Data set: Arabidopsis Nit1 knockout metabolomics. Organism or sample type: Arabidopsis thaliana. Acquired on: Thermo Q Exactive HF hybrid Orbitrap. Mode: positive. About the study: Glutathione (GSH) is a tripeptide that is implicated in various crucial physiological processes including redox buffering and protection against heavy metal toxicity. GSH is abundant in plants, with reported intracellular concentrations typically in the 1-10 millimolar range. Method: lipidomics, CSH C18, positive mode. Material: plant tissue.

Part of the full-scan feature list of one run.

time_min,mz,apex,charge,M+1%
1.88,586.411,1.4e6,1,40
1.88,558.380,1.2e6,1,34
1.88,132.584,1.2e6,-,-
1.88,121.320,1.1e6,-,-
1.88,572.358,1.0e6,1,38
1.88,1007.529,9.6e5,1,42
1.88,467.279,9.6e5,1,46
1.88,125.827,9.0e5,-,-
1.88,149.097,8.6e5,-,-
1.88,516.333,8.3e5,1,37
1.88,132.588,8.2e5,-,-
1.88,171.102,7.9e5,-,-
1.88,121.323,7.7e5,-,-
1.88,544.364,7.2e5,1,34
1.88,666.436,6.8e5,1,48
1.88,435.289,6.1e5,1,39
1.88,565.231,5.9e5,-,-
1.88,125.830,5.7e5,-,-
1.88,319.191,5.0e5,-,-
1.88,670.341,4.6e5,-,-
1.89,351.181,6.0e5,-,-
1.89,640.397,4.5e5,1,29
1.91,163.133,1.5e6,-,-
1.93,797.446,4.6e5,1,59
1.94,770.461,8.8e5,1,46
1.95,579.366,1.2e6,1,42
1.95,602.444,8.4e5,1,47
1.95,393.279,4.7e5,1,42
1.96,574.411,1.3e6,1,39
1.98,337.201,4.3e6,1,20
1.98,986.600,2.6e6,1,61
1.98,529.328,1.6e6,-,-
1.98,189.112,1.3e6,1,5
1.98,149.096,8.7e5,-,-
1.98,1007.530,7.4e5,1,66
1.98,565.231,7.1e5,1,30
1.98,572.396,7.0e5,-,-
1.98,121.320,5.7e5,-,-
1.98,467.279,5.3e5,1,35
1.99,786.492,8.5e5,1,50
1.99,285.222,8.3e5,1,25
2.02,617.421,8.3e5,-,-
2.03,439.358,6.8e5,1,34
2.03,377.267,9.8e5,1,26
2.04,259.206,3.1e6,1,19
2.04,756.445,4.7e5,1,45
2.06,797.446,6.4e5,1,56
2.07,704.487,3.3e6,1,42
2.07,502.317,2.8e6,1,36
2.11,623.408,4.4e6,1,45
2.11,524.372,1.5e6,1,21
2.11,255.232,1.2e6,1,16
2.11,537.356,8.8e5,1,32
2.11,479.353,8.5e5,1,34
2.11,646.484,5.2e5,1,46
2.11,420.384,5.2e5,1,32
2.11,300.290,5.1e5,1,17
2.11,397.308,5.0e5,1,24
2.12,357.316,6.6e5,1,27
2.12,339.305,5.4e5,1,30
2.13,695.414,7.7e5,1,43
2.13,690.459,5.9e5,1,39
2.15,372.311,2.6e6,1,21
2.15,355.285,1.1e6,1,22
2.16,662.440,4.6e6,1,37
2.16,684.422,1.2e6,1,37
2.16,706.404,5.9e5,1,38
2.17,565.405,2.3e6,1,42
2.17,181.122,1.0e6,1,12
2.17,530.313,5.6e5,1,36
2.20,544.326,5.0e5,1,36
2.20,991.555,1.5e6,1,58
2.20,337.201,9.5e5,1,17
2.20,523.246,7.8e5,1,27
2.20,529.328,5.9e5,-,-
2.20,509.279,4.9e5,-,-
2.21,376.264,4.8e5,-,-
2.22,141.001,3.6e6,1,6
2.22,259.148,4.8e5,1,18
2.23,720.482,7.2e5,1,38
2.25,581.400,6.4e5,1,45
2.26,650.440,7.4e5,1,38
2.26,797.446,5.6e5,1,47
2.27,646.485,5.7e5,-,-
2.27,482.406,4.5e5,1,38
2.27,260.238,6.5e5,1,22
2.27,572.359,5.9e5,1,38
2.28,623.408,3.0e6,1,45
2.28,544.328,2.4e6,1,33
2.28,801.477,1.5e6,1,47
2.28,163.133,1.5e6,-,-
2.29,565.405,4.1e6,1,43
2.29,181.122,2.2e6,1,10
2.29,438.379,5.8e5,1,25
2.29,427.303,5.1e5,1,25
2.30,256.264,1.9e6,1,16
2.30,394.353,6.8e5,1,27
2.30,350.327,4.6e5,1,21
2.31,530.348,3.6e6,1,34
2.31,502.317,1.1e6,1,28
